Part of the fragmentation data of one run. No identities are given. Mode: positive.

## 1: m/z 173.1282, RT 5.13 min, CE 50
46.9320 <999>
69.3244 <849>
166.9415 <878>

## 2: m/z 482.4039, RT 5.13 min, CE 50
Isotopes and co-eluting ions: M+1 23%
74.2624 <999>
89.1778 <792>
448.9170 <793>

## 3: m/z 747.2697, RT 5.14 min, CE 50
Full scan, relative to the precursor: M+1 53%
180.0610 <43>
246.8341 <47>
483.1269 <170>
497.1425 <432>
498.1499 <806>
557.1616 <999>
557.2620 <82>
616.1756 <992>

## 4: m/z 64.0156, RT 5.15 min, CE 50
44.0917 <999>
51.7147 <940>

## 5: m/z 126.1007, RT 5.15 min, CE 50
46.5094 <171>
61.4697 <161>
109.0747 <295>
126.1010 <999>

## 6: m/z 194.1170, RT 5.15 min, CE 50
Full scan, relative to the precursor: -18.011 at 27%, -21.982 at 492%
56.0080 <587>
73.0428 <462>
79.8810 <524>
135.0442 <772>
144.0967 <432>
194.1178 <999>

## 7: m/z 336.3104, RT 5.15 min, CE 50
67.4676 <911>
118.9708 <764>
146.6820 <985>
147.2320 <999>

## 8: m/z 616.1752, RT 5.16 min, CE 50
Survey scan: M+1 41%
467.0952 <20>
468.1028 <41>
469.1087 <19>
481.1098 <27>
482.1179 <75>
483.1263 <119>
484.1343 <19>
496.1346 <32>
497.1418 <402>
498.1496 <757>
557.1627 <759>
616.1757 <999>

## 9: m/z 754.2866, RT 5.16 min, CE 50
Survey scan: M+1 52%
498.1487 <630>
557.1641 <825>
616.1759 <999>
647.1573 <299>

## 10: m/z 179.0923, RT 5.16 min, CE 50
45.2835 <735>
46.7280 <777>
49.5659 <831>
56.9611 <999>

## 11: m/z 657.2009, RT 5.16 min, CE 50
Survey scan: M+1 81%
90.2447 <763>
102.8872 <999>
125.5605 <773>
127.5486 <804>
142.2681 <738>
173.4005 <819>
296.1674 <734>

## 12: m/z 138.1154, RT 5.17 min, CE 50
46.3894 <59>
47.0533 <178>
47.4509 <61>
49.4080 <57>
49.6188 <61>
56.3156 <59>
59.2759 <64>
60.8620 <56>
61.6104 <55>
91.1067 <999>
92.1104 <439>

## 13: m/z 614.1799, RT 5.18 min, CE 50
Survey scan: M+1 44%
108.0759 <64>
249.3156 <77>
455.4608 <70>
481.1321 <104>
495.1450 <495>
496.1545 <947>
555.1671 <999>
614.1797 <928>

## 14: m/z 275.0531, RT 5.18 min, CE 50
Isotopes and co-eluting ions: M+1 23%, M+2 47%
57.3841 <974>
59.0414 <960>
84.0398 <962>
107.1817 <959>
114.3102 <999>

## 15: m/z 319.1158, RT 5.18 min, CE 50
67.1542 <890>
123.0919 <827>
178.6171 <997>
223.0187 <897>
226.2340 <999>

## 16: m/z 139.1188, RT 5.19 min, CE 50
46.0642 <46>
47.0531 <137>
92.1101 <999>
139.1191 <42>

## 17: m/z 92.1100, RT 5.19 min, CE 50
42.0338 <155>
44.0486 <174>
46.0643 <560>
47.0532 <999>
92.1100 <677>

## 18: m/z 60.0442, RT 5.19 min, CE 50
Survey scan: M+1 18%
42.0338 <12>
43.0178 <353>
60.0443 <999>

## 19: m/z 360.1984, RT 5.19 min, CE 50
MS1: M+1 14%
84.0446 <864>
91.0543 <999>
101.0714 <536>
129.0661 <457>
213.8865 <398>
315.1215 <417>

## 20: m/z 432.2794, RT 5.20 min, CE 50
63.0096 <701>
66.0522 <791>
78.9901 <734>
353.7387 <999>
394.8777 <889>

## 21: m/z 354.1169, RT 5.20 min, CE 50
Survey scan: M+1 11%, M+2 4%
52.3507 <359>
53.5808 <353>
66.6112 <401>
66.9275 <431>
145.6537 <367>
160.5061 <331>
354.1193 <999>

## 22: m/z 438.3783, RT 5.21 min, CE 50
58.7144 <842>
67.7179 <743>
89.0595 <999>
91.3774 <893>
92.8092 <909>
99.0265 <811>
125.3195 <792>
200.5813 <874>
273.9147 <885>

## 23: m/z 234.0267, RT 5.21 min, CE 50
55.0866 <999>
92.7282 <957>

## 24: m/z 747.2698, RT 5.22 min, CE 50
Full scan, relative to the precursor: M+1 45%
152.8273 <27>
210.9692 <26>
255.3061 <30>
482.1192 <38>
483.1259 <92>
497.1427 <273>
498.1497 <426>
557.1629 <685>
616.1754 <999>
662.7839 <26>

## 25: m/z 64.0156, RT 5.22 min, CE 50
61.9654 <999>

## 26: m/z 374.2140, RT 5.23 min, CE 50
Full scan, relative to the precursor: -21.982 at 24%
59.0603 <999>
162.0256 <304>
166.0214 <363>
182.0739 <385>
298.9508 <325>

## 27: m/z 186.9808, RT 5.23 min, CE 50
61.0517 <759>
88.6158 <739>
119.9750 <999>

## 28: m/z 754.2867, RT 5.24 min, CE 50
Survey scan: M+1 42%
93.8614 <249>
215.8299 <208>
497.1429 <249>
498.1521 <401>
557.1620 <722>
616.1794 <999>

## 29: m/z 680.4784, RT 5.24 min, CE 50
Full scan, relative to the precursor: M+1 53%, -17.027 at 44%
86.0663 <671>
171.7265 <615>
228.4195 <999>

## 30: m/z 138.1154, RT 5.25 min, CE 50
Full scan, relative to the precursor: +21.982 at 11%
47.0532 <161>
91.1067 <999>
92.1104 <319>

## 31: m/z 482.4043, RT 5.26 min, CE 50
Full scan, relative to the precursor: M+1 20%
80.7066 <797>
88.5663 <727>
89.0594 <999>
94.6050 <824>
142.7032 <694>
435.8482 <928>

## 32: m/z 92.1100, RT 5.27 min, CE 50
41.9069 <101>
44.0487 <228>
46.0643 <462>
47.0531 <999>
62.9573 <94>
68.9471 <111>
92.1101 <757>

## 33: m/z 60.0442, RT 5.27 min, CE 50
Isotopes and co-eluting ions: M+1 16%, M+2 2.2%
42.0338 <11>
43.0178 <345>
60.0443 <999>

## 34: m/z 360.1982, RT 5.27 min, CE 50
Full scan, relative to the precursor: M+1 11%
84.0444 <863>
91.0542 <999>
127.0222 <381>
164.1275 <359>

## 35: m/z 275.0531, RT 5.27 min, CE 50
81.6326 <980>
88.1435 <999>
127.4068 <950>

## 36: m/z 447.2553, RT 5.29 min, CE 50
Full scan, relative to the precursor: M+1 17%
55.3363 <814>
59.4026 <763>
59.4196 <643>
63.5994 <820>
64.8075 <891>
94.7583 <999>

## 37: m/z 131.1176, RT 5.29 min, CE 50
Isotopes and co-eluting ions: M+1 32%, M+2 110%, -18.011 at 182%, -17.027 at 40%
44.0494 <99>
67.1758 <64>
86.0964 <999>
89.5238 <69>
94.4267 <70>
131.1181 <357>

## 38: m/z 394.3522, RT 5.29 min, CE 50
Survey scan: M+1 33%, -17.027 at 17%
54.1194 <839>
55.3148 <678>
67.5357 <684>
79.7504 <640>
81.4278 <684>
89.0602 <805>
271.5107 <820>
394.3477 <999>

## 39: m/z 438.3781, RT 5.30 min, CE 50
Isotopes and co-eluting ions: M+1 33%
95.0540 <914>
167.9745 <759>
205.2509 <887>
261.2233 <999>

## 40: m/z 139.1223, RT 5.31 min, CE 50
46.0642 <36>
47.0531 <113>
74.0866 <50>
92.1101 <999>
139.1220 <82>

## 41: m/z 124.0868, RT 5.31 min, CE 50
64.8781 <466>
124.0871 <999>

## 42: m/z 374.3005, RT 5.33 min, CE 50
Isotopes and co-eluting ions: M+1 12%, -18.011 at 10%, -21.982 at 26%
56.7877 <966>
58.6610 <899>
299.1118 <999>

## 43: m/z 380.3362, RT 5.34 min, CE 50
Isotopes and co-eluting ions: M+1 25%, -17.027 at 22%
75.3597 <999>
107.9704 <763>
134.5818 <892>
243.2459 <763>
258.6166 <724>
285.6328 <734>

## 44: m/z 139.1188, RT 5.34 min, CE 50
47.0531 <95>
74.0866 <99>
92.1101 <999>
121.0398 <21>
139.1223 <95>

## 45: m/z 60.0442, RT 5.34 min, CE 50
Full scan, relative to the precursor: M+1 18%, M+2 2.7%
42.0337 <17>
43.0178 <347>
60.0443 <999>

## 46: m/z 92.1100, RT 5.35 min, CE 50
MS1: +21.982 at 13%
47.0532 <763>
66.8478 <167>
71.4525 <172>
74.0867 <295>
76.7743 <170>
92.1102 <999>

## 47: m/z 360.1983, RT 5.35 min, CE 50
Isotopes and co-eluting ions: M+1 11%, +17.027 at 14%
78.9156 <319>
84.0448 <637>
91.0546 <999>
101.0709 <538>

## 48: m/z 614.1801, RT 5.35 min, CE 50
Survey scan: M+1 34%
306.9005 <203>
378.0737 <211>
495.1479 <501>
496.1548 <999>
555.1686 <753>
614.1786 <826>

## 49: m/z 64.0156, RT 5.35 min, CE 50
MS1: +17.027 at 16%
40.6862 <999>
45.0053 <855>

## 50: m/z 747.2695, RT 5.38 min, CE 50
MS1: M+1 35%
415.0641 <84>
497.1444 <311>
498.1507 <531>
557.1626 <847>
616.1753 <999>

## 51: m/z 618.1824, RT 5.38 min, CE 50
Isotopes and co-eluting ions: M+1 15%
443.5286 <204>
500.1373 <227>
501.1350 <999>
560.1520 <443>

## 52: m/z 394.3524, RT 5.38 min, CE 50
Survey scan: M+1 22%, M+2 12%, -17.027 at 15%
50.2321 <918>
51.6577 <959>
66.1141 <952>
67.5523 <917>
71.0770 <999>

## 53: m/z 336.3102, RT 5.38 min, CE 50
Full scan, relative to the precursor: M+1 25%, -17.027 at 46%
91.6373 <999>
169.1821 <916>
247.6116 <953>

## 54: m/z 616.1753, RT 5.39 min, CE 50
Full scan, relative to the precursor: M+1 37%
467.0928 <24>
468.1041 <43>
469.1096 <17>
481.1087 <21>
482.1185 <75>
483.1265 <139>
484.1331 <19>
496.1318 <40>
497.1416 <411>
498.1496 <634>
557.1624 <682>
557.2738 <18>
616.1753 <999>

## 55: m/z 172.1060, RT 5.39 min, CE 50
58.0651 <999>
67.0543 <564>
71.9489 <252>
98.0965 <369>
109.1010 <409>
126.1011 <990>

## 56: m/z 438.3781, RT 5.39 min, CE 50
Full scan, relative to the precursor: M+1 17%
87.2850 <715>
89.0599 <999>
102.1938 <773>
126.9056 <692>
255.2303 <778>

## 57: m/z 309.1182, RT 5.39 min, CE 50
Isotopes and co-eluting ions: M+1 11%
59.0492 <504>
71.4687 <309>
85.0293 <351>
122.0713 <999>
206.7383 <295>

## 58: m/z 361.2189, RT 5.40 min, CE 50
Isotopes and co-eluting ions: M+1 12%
50.9924 <999>
58.2503 <969>
60.4886 <921>
70.0520 <770>
79.9240 <773>
163.7374 <769>
268.6260 <878>

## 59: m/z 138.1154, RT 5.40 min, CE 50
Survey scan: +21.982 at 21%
42.9883 <153>
71.9820 <149>
74.0855 <179>
91.1070 <999>
91.1133 <223>
92.1104 <641>
94.9628 <195>

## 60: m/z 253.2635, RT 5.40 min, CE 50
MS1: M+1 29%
53.7338 <280>
202.9380 <280>
253.2645 <999>

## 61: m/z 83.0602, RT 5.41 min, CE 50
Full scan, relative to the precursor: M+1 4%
42.0338 <999>
83.0604 <253>

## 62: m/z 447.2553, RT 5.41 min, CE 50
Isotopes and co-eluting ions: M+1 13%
80.1105 <940>
93.8673 <999>

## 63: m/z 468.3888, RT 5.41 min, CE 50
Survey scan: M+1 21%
50.6901 <813>
76.0796 <903>
94.6447 <999>

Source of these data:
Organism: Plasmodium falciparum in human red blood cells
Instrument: Thermo Orbitrap Exploris 240
Strain: PfD7-GFP
Material: red blood cells
Health: infected
Time: 8 h
Dose: 41 µM
Sample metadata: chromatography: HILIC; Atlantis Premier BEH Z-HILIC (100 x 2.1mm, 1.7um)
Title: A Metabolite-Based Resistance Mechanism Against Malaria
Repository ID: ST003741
